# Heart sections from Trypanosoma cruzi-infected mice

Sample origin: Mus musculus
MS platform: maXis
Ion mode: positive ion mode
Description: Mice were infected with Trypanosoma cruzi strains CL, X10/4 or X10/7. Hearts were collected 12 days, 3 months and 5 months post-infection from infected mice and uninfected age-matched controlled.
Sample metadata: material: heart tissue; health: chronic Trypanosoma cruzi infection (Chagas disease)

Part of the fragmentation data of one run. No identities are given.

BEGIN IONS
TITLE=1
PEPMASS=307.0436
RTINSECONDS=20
307.0468 999
123.0550 294
174.9993 260
189.0376 230
130.0986 216
175.1183 206
84.0455 196
136.0470 165
199.9907 155
184.0104 152
110.0682 149
147.9780 149
202.0315 149
92.9872 145
189.1391 138
121.9476 132
96.0460 128
158.9250 128
87.0505 125
222.9888 125
157.0959 122
247.9737 122
149.0345 118
205.9362 118
188.0284 115
186.0104 111
203.9832 111
291.0127 111
END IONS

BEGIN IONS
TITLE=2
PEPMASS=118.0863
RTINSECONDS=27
118.0846 999
101.1205 113
102.0912 98
98.9837 84
100.1090 45
END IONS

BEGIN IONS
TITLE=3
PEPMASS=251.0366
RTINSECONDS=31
126.0204 999
118.0852 270
174.9842 266
156.9728 226
153.0437 193
158.9709 193
132.0300 179
84.0454 160
122.0747 157
178.9357 157
84.0824 153
85.0287 150
74.9754 128
136.0110 128
163.9885 128
175.9884 128
202.0024 128
203.9473 128
97.9995 124
215.1242 120
123.0533 117
214.9287 117
81.0585 109
133.0354 102
138.0749 102
141.0214 98
184.0057 98
210.9837 98
END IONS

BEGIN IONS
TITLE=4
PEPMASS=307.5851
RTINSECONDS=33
84.0436 999
142.0311 221
231.0441 212
162.0195 196
130.0468 168
76.0213 166
131.0443 142
85.0370 120
123.0517 109
177.0298 101
116.0180 93
243.0437 91
179.0449 84
245.0573 84
211.0213 82
131.9928 75
144.0097 75
235.0179 74
160.0018 70
119.0480 66
185.0355 65
265.0277 64
217.0071 62
86.9910 55
202.0403 55
236.9402 55
95.0700 53
105.0296 53
END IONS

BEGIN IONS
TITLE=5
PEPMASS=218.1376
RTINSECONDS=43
85.0284 999
123.0569 325
118.9207 250
130.0609 200
110.9719 183
205.0153 162
154.9469 154
81.0639 150
135.0066 146
218.1405 146
98.0068 142
116.0364 133
108.0097 129
102.9965 108
159.0672 108
176.0360 104
172.9512 100
161.0129 96
139.1072 79
129.0043 67
155.0019 54
111.0427 50
END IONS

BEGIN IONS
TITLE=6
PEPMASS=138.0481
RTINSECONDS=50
110.0343 999
119.0363 510
94.0401 266
118.9208 141
138.0488 127
82.0368 98
95.9873 80
120.0407 78
83.0225 65
111.0367 57
95.0425 49
112.8968 39
END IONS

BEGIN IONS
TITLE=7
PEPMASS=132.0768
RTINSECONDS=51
90.0539 999
86.0965 827
132.0734 757
87.0790 234
84.9599 199
95.0475 148
103.9109 133
105.0441 98
125.9378 86
END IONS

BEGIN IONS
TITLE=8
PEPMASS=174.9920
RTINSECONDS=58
84.9596 999
102.9698 434
130.0698 184
97.9858 172
146.9944 168
97.9713 147
116.9902 131
135.0050 131
90.9003 115
129.9721 111
131.0736 111
149.0137 106
104.9066 98
169.0335 98
139.0012 90
158.0611 90
154.9443 82
98.9851 49
END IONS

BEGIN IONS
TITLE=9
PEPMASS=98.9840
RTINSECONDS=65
98.9835 999
80.9738 246
80.9416 133
END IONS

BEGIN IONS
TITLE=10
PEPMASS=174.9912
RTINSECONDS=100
84.9606 999
113.0066 115
87.0030 105
92.9488 101
85.0615 98
114.0914 98
131.0038 98
93.0347 91
115.0382 87
116.9901 84
100.9915 77
123.0237 73
148.9554 70
93.0476 66
137.0099 59
157.9424 59
END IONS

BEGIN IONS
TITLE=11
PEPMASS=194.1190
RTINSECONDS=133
107.0487 999
135.0439 474
194.1206 132
141.0170 123
95.0537 121
136.0522 119
106.0313 96
116.9643 87
90.9469 84
118.9637 78
80.9933 73
105.0443 66
112.9677 64
128.9895 64
87.0452 62
136.9308 59
131.0466 57
148.9979 57
134.9697 46
END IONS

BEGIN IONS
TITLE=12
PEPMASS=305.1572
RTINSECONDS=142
305.1559 999
79.0523 249
107.0502 192
85.0291 174
105.0455 166
110.0325 148
81.0351 142
226.1167 129
129.0680 125
135.0191 121
84.0434 117
121.0603 109
303.1046 107
111.0391 103
77.0385 99
152.0679 99
77.0239 95
202.1615 95
204.0444 95
116.0143 93
215.1273 93
192.0326 85
97.9912 83
115.0779 83
219.0701 83
123.0575 81
93.0696 77
287.1054 77
END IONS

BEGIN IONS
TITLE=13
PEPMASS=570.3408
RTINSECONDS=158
184.0737 999
86.0970 335
104.1062 310
125.0004 303
105.0676 76
91.0554 66
185.0773 64
568.3337 63
98.9805 59
570.3345 51
93.0699 38
105.1117 37
568.2956 35
83.0465 32
107.0504 32
179.0445 32
552.3314 32
87.0994 32
163.1120 32
143.0824 32
79.0535 30
END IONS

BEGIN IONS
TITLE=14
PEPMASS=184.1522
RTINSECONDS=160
156.1378 999
85.0650 442
184.1513 193
102.0927 182
109.0628 120
157.1422 101
105.0729 79
95.0451 68
81.0646 59
156.0778 59
154.1065 46
75.9098 36
139.0842 33
75.0325 30
END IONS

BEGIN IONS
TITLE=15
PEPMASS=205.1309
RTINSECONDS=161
205.1300 999
91.0550 120
159.0789 106
178.1157 106
79.0554 97
105.0711 94
169.1033 91
END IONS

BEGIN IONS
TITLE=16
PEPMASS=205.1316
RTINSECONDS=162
205.1309 999
178.1208 476
131.0832 211
115.0569 207
132.0458 152
128.0627 139
107.0526 118
110.0653 118
120.0619 114
200.9559 110
108.0424 97
END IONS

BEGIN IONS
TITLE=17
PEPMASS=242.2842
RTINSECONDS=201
242.2867 999
81.0725 125
129.0663 122
85.1014 119
131.0836 113
107.0479 104
135.1136 98
226.1616 95
77.0409 89
91.0525 89
100.0735 89
115.9634 89
184.0766 89
145.0663 86
198.0644 86
183.1478 81
143.9889 75
179.9841 63
150.9729 60
152.1090 60
END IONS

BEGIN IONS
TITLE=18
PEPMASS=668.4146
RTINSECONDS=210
184.0739 999
86.0966 300
125.0001 250
185.0764 54
END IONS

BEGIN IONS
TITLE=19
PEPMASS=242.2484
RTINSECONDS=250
242.2491 999
122.9905 213
97.1051 149
129.0456 135
81.0722 132
98.9829 98
141.0724 91
123.0679 40
END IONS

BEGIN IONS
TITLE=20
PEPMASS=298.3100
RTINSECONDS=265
298.3140 999
231.1348 162
90.0544 158
95.0841 154
110.9712 142
93.0678 138
105.0406 133
200.2130 129
156.0064 113
154.9643 109
86.0585 105
134.0579 105
209.0100 93
237.1218 85
256.2628 49
END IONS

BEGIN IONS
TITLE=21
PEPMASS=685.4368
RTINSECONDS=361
685.4336 999
384.1451 222
552.3331 184
439.2101 155
184.0741 143
383.1402 136
496.2679 115
327.0718 100
665.4371 100
86.0952 96
166.1354 95
496.2352 89
203.1829 88
497.2743 88
679.4608 88
167.1110 81
328.0687 81
441.2088 81
263.1019 74
85.0985 70
682.4847 70
525.8287 69
553.3318 62
255.0337 60
440.1999 60
551.3332 60
105.0461 58
105.0728 58
END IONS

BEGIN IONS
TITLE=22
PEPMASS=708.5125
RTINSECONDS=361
327.0789 999
439.2053 927
495.2660 859
383.1417 845
251.0470 360
551.3336 358
607.3953 316
496.2706 285
384.1468 233
147.1177 225
440.2065 223
663.4544 200
328.0810 191
608.3947 191
552.3348 165
708.5154 134
664.4582 99
307.1075 93
184.0728 60
363.1788 59
385.1424 48
497.2716 43
252.0485 40
148.1205 39
551.2820 38
161.1332 32
665.4650 30
END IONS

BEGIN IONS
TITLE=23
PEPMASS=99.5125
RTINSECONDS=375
79.0030 999
88.0035 958
92.9484 469
84.9923 398
97.0089 387
END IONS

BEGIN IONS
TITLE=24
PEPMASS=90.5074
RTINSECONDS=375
88.0033 999
74.9374 315
82.6539 126
END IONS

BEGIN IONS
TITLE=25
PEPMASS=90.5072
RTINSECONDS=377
88.0052 999
88.1031 973
78.9982 920
81.9450 815
74.9351 579
END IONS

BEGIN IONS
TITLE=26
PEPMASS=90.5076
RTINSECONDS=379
88.0190 999
79.0000 893
87.0028 723
88.0052 723
80.9298 595
END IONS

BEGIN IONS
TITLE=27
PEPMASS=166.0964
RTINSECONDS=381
124.0861 999
78.9550 190
138.9924 185
107.0620 156
126.9790 156
120.0828 143
166.0968 139
102.9541 118
125.9411 105
159.9857 101
118.9683 89
END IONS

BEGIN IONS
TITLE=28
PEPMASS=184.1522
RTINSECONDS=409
97.9705 999
113.9631 609
136.9526 578
118.9422 535
116.9721 496
90.9467 297
74.9521 230
134.9575 219
128.9409 211
159.9713 199
101.9510 195
135.0816 172
90.9036 164
134.0189 160
84.9592 156
105.9282 156
126.9627 148
107.0057 144
131.9679 140
143.9465 140
100.9428 137
153.9563 129
110.9131 117
77.0387 113
156.1319 113
108.9582 109
118.9227 105
118.9699 105
END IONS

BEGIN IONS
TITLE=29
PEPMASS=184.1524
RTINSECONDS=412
97.9687 999
113.9630 597
131.9745 480
118.9406 334
90.9471 217
100.9321 211
74.9514 169
147.0021 149
98.0131 136
84.9578 130
169.1061 123
81.0679 120
111.9686 120
113.0624 120
98.9730 114
126.9693 107
131.8370 107
96.0562 104
178.9776 97
105.9373 94
114.9646 91
115.9781 88
123.0575 88
108.9389 84
160.9451 84
116.9713 81
134.9650 81
102.9532 78
END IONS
